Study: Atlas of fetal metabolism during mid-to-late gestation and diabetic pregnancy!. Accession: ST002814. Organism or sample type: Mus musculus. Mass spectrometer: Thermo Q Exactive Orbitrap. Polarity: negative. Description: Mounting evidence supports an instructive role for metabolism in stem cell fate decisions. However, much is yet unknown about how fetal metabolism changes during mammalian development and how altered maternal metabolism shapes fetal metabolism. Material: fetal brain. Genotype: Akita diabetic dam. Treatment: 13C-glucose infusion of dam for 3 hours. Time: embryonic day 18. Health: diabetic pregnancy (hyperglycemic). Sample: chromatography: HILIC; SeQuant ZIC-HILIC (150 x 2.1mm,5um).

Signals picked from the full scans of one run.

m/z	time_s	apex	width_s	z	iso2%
296.007	592	5.0e4	59	-	-
130.533	592	4.8e4	16	-	-
75.771	592	4.5e4	20	-	-
108.036	592	4.5e4	16	-	-
406.182	592	4.1e4	20	-	-
244.046	592	3.8e4	16	-	-
810.078	592	3.3e4	16	-	-
155.044	592	3.2e4	23	-	-
274.140	592	3.0e4	16	-	-
408.089	592	2.8e4	20	-	-
683.071	592	2.7e4	16	-	-
415.520	592	2.4e4	16	-	-
226.035	592	2.0e4	20	-	-
615.258	592	1.7e4	16	-	-
495.109	595	1.5e5	23	1	-
423.041	595	1.5e5	23	1	-
303.222	595	1.4e5	20	-	-
303.065	595	1.3e5	20	-	-
303.068	595	1.2e5	16	-	-
545.149	595	1.0e5	20	1	-
629.156	595	8.8e4	13	-	-
182.956	595	7.5e4	310	-	-
121.518	595	5.8e4	16	-	-
521.019	595	5.3e4	20	-	-
341.030	595	4.7e4	23	-	-
303.060	595	4.1e4	23	-	-
727.132	595	3.9e4	13	-	-
341.039	595	3.8e4	20	-	-
118.997	595	3.5e4	53	-	-
326.980	595	2.8e4	13	-	-
149.008	595	2.7e4	19	-	-
514.169	595	2.7e4	19	-	-
156.029	595	2.4e4	16	-	-
285.056	595	2.1e4	13	-	-
381.060	595	1.9e4	19	-	-
543.000	595	1.7e4	13	-	-
381.022	595	1.4e4	13	-	-
201.135	598	8.2e4	26	-	-
303.021	598	7.9e4	23	-	-
347.047	598	6.1e4	19	-	-
187.995	598	5.5e4	33	-	-
263.041	598	3.7e4	43	-	-
143.070	598	2.5e4	448	-	-
423.029	598	2.1e4	13	-	-
393.079	598	2.1e4	23	-	-
281.267	598	2.0e4	104	-	-
278.920	598	1.5e4	140	-	-
288.083	601	9.1e4	23	-	-
593.157	601	5.5e4	16	-	-
387.044	601	5.1e4	16	-	-
361.018	601	2.6e4	33	-	-
144.029	601	2.0e4	17	-	-
123.901	601	1.5e4	119	-	-
259.970	601	1.4e4	33	-	-
171.076	601	1.2e4	57	-	-
168.980	605	1.0e5	20	-	-
115.002	605	9.3e4	33	-	-
136.961	605	4.5e4	166	-	-
338.065	605	3.7e4	20	-	-
195.007	605	2.6e4	13	-	-
380.014	605	2.3e4	20	-	-
172.024	605	1.7e4	33	-	-
234.913	605	1.5e4	27	-	-
271.057	608	1.3e5	20	-	-
744.083	608	7.2e4	20	1	-
371.537	608	4.2e4	20	-	-
182.930	608	3.0e4	81	-	-
182.988	611	8.9e4	30	-	-
194.905	611	7.9e4	13	-	-
205.034	611	4.6e4	47	-	-
356.387	611	4.4e4	17	3	-
569.551	611	3.6e4	17	-	-
265.033	611	1.4e4	30	-	-
353.004	615	2.3e5	17	-	-
588.074	615	1.9e5	17	1	-
731.101	615	1.7e5	23	1	12
259.012	615	1.5e5	30	1	-
306.067	615	1.2e5	17	2	-
254.981	615	1.1e5	23	-	-
182.935	615	1.0e5	104	-	-
655.109	615	1.0e5	20	1	-
667.063	615	9.7e4	20	1	52
649.094	615	7.3e4	20	1	-
318.093	615	6.5e4	17	-	-
298.023	615	5.1e4	27	-	-
175.998	615	4.8e4	17	-	-
822.232	615	3.4e4	20	-	-
293.534	615	2.9e4	17	-	-
829.075	615	2.7e4	27	-	-
623.125	615	2.7e4	14	-	-
641.108	615	2.3e4	14	-	-
966.206	615	2.3e4	14	-	-
329.027	615	2.2e4	14	-	-
140.070	615	2.2e4	57	-	-
152.533	615	2.1e4	69	-	-
152.787	615	2.0e4	14	-	-
333.028	615	1.9e4	14	-	-
853.211	615	1.8e4	13	-	-
720.108	615	1.8e4	13	-	-
807.096	615	1.7e4	20	-	-
630.617	615	1.6e4	14	-	-
851.055	615	1.5e4	20	-	-
652.100	615	1.5e4	14	-	-
78.792	615	1.5e4	14	-	-
88.003	615	1.4e4	421	-	-
580.542	615	1.4e4	17	-	-
118.903	615	1.3e4	147	-	-
204.998	618	1.6e5	30	-	-
610.112	618	5.6e4	20	-	-
210.971	618	5.6e4	20	-	-
275.088	618	4.9e4	13	-	-
753.083	618	4.6e4	23	1	-
182.928	618	3.1e4	76	-	-
747.069	618	2.6e4	27	-	-
671.077	618	2.5e4	20	-	-
682.110	618	2.4e4	17	-	-
307.151	618	2.1e4	33	-	-
182.980	618	2.0e4	144	-	-
362.031	618	1.8e4	17	-	-
677.090	618	1.8e4	17	-	-
116.982	618	1.8e4	24	-	-
274.057	618	1.7e4	27	-	-
248.023	618	1.5e4	24	-	-
166.974	621	1.8e5	17	1	-
351.056	621	8.2e4	17	-	-
262.953	621	7.0e4	17	-	-
244.952	621	6.3e4	17	-	-
304.078	621	5.2e4	13	-	-
228.051	621	4.4e4	13	-	-
288.949	621	4.2e4	20	-	-
229.046	621	3.6e4	17	-	-
554.121	621	3.1e4	13	-	-
200.985	621	3.1e4	27	-	-
169.984	621	2.9e4	17	-	-
186.964	621	2.7e4	30	-	-
184.060	621	2.1e4	140	-	-
226.941	621	1.6e4	27	-	-
247.057	625	1.7e5	17	-	-
313.004	625	6.7e4	43	-	-
359.040	625	4.8e4	14	-	-
390.981	625	3.5e4	43	-	-
96.963	625	2.1e4	21	-	-
312.007	625	1.7e4	34	-	-
138.969	628	2.1e5	17	-	-
348.902	628	2.0e5	17	-	-
216.918	628	1.2e5	21	-	-
344.029	628	1.1e5	14	-	-
401.049	628	9.8e4	14	-	-
272.914	628	9.1e4	17	-	-
264.942	628	8.2e4	14	-	-
308.047	628	7.8e4	21	-	-
254.903	628	7.6e4	17	-	-
404.043	628	6.8e4	20	-	-
271.924	628	6.7e4	14	-	-
272.922	628	6.6e4	17	-	-
330.892	628	5.3e4	14	-	-
282.953	628	4.8e4	14	-	-
97.958	628	4.0e4	17	-	-
395.087	628	3.9e4	21	-	-
218.904	628	3.3e4	14	-	-
339.026	628	2.5e4	17	-	-
273.001	628	2.0e4	14	-	-
79.956	628	1.9e4	55	-	-
182.999	628	1.7e4	24	-	-
330.029	628	1.5e4	21	-	-
232.892	628	1.5e4	27	-	-
196.922	632	2.2e5	14	-	-
288.987	632	1.7e5	14	1	-
275.017	632	9.9e4	24	1	16
158.933	632	6.5e4	24	-	-
96.984	632	4.8e4	17	-	-
152.916	632	4.6e4	21	-	-
232.883	632	4.5e4	17	-	-
96.962	632	4.4e4	14	-	-
238.900	632	4.0e4	21	-	-
136.939	632	3.8e4	21	-	-
238.891	632	2.9e4	14	-	-
134.915	632	2.5e4	17	-	-
336.868	632	2.5e4	17	-	-
218.943	632	2.2e4	14	-	-
314.895	632	2.2e4	21	-	-
192.909	632	2.2e4	21	-	-
296.921	632	2.2e4	14	-	-
136.951	632	1.7e4	14	-	-
254.865	632	1.7e4	14	-	-
254.875	632	1.3e4	84	-	-
294.895	632	1.2e4	14	-	-
336.015	635	3.4e4	21	-	-
254.991	635	2.9e4	18	-	-
180.521	635	2.0e4	18	-	-
602.904	635	1.8e4	14	-	-
224.905	635	1.6e4	21	-	-
174.011	638	1.9e5	17	-	-
175.015	638	1.6e5	17	-	-
504.928	638	1.6e5	24	1	16
251.961	638	1.0e5	24	2	-
372.970	638	1.0e5	17	1	26
463.998	638	8.9e4	24	-	-
130.021	638	7.5e4	17	-	-
176.018	638	5.2e4	17	-	-
463.984	638	3.8e4	21	-	-
131.025	638	3.2e4	17	-	-
220.504	638	3.1e4	21	-	-
192.013	638	2.8e4	28	-	-
371.974	638	2.7e4	17	-	-
526.909	638	2.5e4	21	-	-
520.907	638	1.7e4	21	-	-
86.031	638	1.7e4	14	-	-
519.993	638	1.3e4	21	-	-
294.993	642	1.7e5	24	1	-
112.011	642	1.3e5	24	-	-
249.145	642	8.9e4	21	-	-
113.014	642	7.3e4	24	-	-
212.988	642	6.8e4	24	-	-
213.001	642	5.8e4	28	-	-
296.999	642	5.2e4	24	1	-
293.997	642	4.0e4	24	-	-
128.070	642	3.9e4	28	-	-
187.144	642	2.7e4	21	-	-
310.967	642	2.2e4	17	-	-
114.018	642	2.2e4	41	-	-
485.981	642	2.1e4	28	-	-
213.992	642	1.9e4	17	-	-
246.977	642	1.9e4	21	-	-
604.069	646	1.3e5	21	1	34
191.048	646	8.6e4	28	-	-
94.992	646	7.6e4	84	-	-
191.026	646	5.7e4	31	-	-
230.999	646	5.6e4	24	1	30
366.026	646	5.1e4	21	-	-
192.051	646	2.6e4	21	-	-
310.978	646	2.5e4	24	-	-
252.981	646	2.3e4	24	-	-
214.004	646	2.2e4	24	-	-
193.033	646	2.2e4	24	-	-
234.983	646	2.2e4	24	-	-
88.011	646	2.1e4	24	-	-
215.008	646	2.1e4	28	-	-
610.089	646	2.1e4	14	-	-
191.033	646	1.9e4	21	-	-
214.995	646	1.9e4	17	-	-
262.056	649	1.2e5	21	-	-
191.090	649	6.9e4	34	-	-
607.079	649	3.7e4	21	1	-
191.053	649	2.9e4	24	-	-
191.993	649	2.3e4	31	-	-
192.996	649	2.2e4	28	-	-
192.095	649	2.2e4	24	-	-
193.099	649	2.1e4	24	-	-
191.001	649	1.8e4	28	-	-
198.917	649	1.5e4	134	-	-
220.899	649	1.3e4	70	-	-
205.034	652	1.4e5	17	-	-
182.898	652	9.8e4	59	-	-
190.989	652	7.1e4	38	-	-
189.124	652	6.6e4	24	-	-
404.130	652	6.0e4	17	-	-
345.008	652	4.9e4	28	-	-
176.935	652	3.1e4	66	-	-
191.045	652	2.6e4	35	-	-
94.955	652	2.3e4	79	-	-
211.106	652	1.9e4	20	-	-
157.013	652	1.7e4	14	-	-
458.948	652	1.6e4	52	-	-
361.974	652	1.5e4	45	-	-
260.892	652	1.4e4	70	-	-
356.897	652	1.3e4	144	-	-
481.976	656	7.1e4	28	1	-
341.998	656	5.7e4	31	1	-
252.924	656	4.5e4	70	-	-
525.018	656	4.1e4	17	-	-
244.046	656	2.8e4	24	-	-
238.910	656	1.9e4	87	-	-
234.913	656	1.8e4	59	-	-
264.018	656	1.5e4	17	-	-
503.944	656	1.5e4	17	-	-
251.041	659	4.1e4	24	-	-
328.058	659	2.5e4	101	-	-
251.469	659	2.4e4	28	-	-
192.049	659	1.3e4	21	-	-
271.022	659	1.3e4	25	-	-
484.048	662	8.5e4	21	1	26
231.533	662	6.4e4	21	2	-
305.047	662	5.6e4	24	-	-
189.072	662	2.6e4	24	-	-
171.074	662	2.5e4	21	-	-
286.068	662	2.3e4	14	-	-
205.050	662	1.9e4	24	-	-
326.060	662	1.8e4	14	-	-
560.042	662	1.8e4	17	-	-
506.029	662	1.6e4	14	-	-
364.984	662	1.4e4	63	-	-
368.999	662	1.4e4	21	-	-
161.092	662	1.3e4	21	-	-
269.518	662	1.3e4	14	-	-
273.023	662	1.3e4	21	-	-
196.928	666	3.1e4	80	-	-
304.060	670	1.8e5	21	1	-
422.087	670	1.0e5	18	1	-
118.950	670	8.4e4	178	-	-
94.992	670	7.7e4	24	-	-
370.020	670	7.5e4	24	-	-
136.948	670	4.1e4	127	-	-
432.125	670	3.1e4	21	-	-
286.013	670	2.7e4	84	-	-
338.048	670	2.2e4	28	-	-
161.008	670	1.6e4	28	-	-
158.943	673	8.0e4	84	-	-
248.023	673	4.2e4	31	1	-
139.006	673	1.9e4	90	-	-
152.926	677	4.3e4	178	-	-
320.978	677	3.3e4	21	-	-
187.119	677	2.1e4	25	-	-
116.982	677	1.7e4	32	-	-
297.972	677	1.7e4	77	-	-
159.113	680	1.0e5	21	-	-
235.953	680	4.0e4	76	-	-
279.072	680	2.6e4	21	-	-
333.079	680	2.1e4	21	-	-
360.970	684	7.0e4	56	-	-
302.051	684	5.9e4	21	-	-
168.990	684	5.0e4	25	-	-
94.969	684	2.1e4	52	-	-
310.902	684	2.1e4	66	-	-
199.105	684	2.0e4	21	-	-
243.096	684	1.5e4	18	-	-
436.965	684	1.4e4	14	-	-
240.870	687	1.4e5	28	-	-
238.869	687	9.9e4	28	-	-
237.871	687	9.2e4	28	-	-
242.872	687	5.7e4	28	-	-
239.871	687	5.3e4	28	-	-
236.870	687	5.1e4	28	-	-
411.089	687	3.6e4	63	-	-
318.848	687	2.8e4	28	-	-
162.892	687	2.3e4	31	-	-
316.847	687	2.2e4	28	-	-
208.934	687	2.2e4	77	-	-
160.891	687	2.0e4	28	-	-
315.848	687	1.8e4	32	-	-
382.952	687	1.7e4	28	-	-
312.849	687	1.7e4	25	-	-
156.894	687	1.5e4	25	-	-
159.893	687	1.4e4	32	-	-
234.872	691	8.1e4	28	-	-
601.009	691	3.8e4	21	-	-
237.007	691	2.5e4	14	-	-
582.036	691	2.3e4	18	-	-
184.895	691	2.3e4	42	-	-
622.991	691	1.7e4	14	-	-
229.954	691	1.6e4	83	-	-
158.975	691	1.6e4	70	-	-
289.009	691	1.5e4	18	-	-
182.899	694	8.0e4	28	-	-
183.027	694	6.0e4	14	-	-
497.065	694	3.2e4	18	-	-
297.917	694	1.3e4	59	-	-
521.982	698	1.7e5	35	1	-
543.950	698	8.8e4	31	1	17
202.942	698	1.9e4	73	-	-
565.931	698	1.8e4	25	-	-
214.939	698	1.7e4	77	-	-
240.889	698	1.4e4	73	-	-
307.995	698	1.2e4	66	-	-
183.029	701	8.9e4	55	-	-
140.977	701	5.9e4	90	-	-
271.472	701	3.5e4	31	-	-
134.972	701	3.1e4	73	-	-
95.004	701	2.1e4	99	-	-
258.891	701	2.0e4	70	-	-
236.921	701	1.8e4	73	-	-
264.908	701	1.7e4	56	-	-
294.904	701	1.4e4	77	-	-
156.942	705	1.3e5	76	-	-
222.914	705	6.3e4	66	-	-
180.957	705	5.5e4	56	-	-
224.915	705	4.7e4	80	-	-
204.912	705	4.5e4	73	-	-
176.941	705	4.5e4	84	-	-
192.919	705	4.3e4	84	-	-
138.940	705	3.4e4	97	-	-
268.071	705	2.1e4	66	-	-
290.029	705	2.1e4	56	-	-
148.961	705	1.9e4	63	-	-
174.917	705	1.7e4	87	-	-
244.905	705	1.6e4	70	-	-
312.011	705	1.6e4	63	-	-
194.951	705	1.6e4	38	-	-
272.018	705	1.4e4	76	-	-
206.937	705	1.4e4	42	-	-
172.916	705	1.4e4	77	-	-
280.904	705	1.4e4	56	-	-
122.966	708	1.7e5	90	-	-
188.938	708	1.1e5	73	-	-
232.924	708	1.0e5	70	-	-
140.964	708	9.4e4	77	1	14
184.967	708	8.2e4	110	-	-
206.046	708	6.6e4	97	-	-
228.931	708	4.9e4	59	-	-
166.956	708	4.8e4	100	-	-
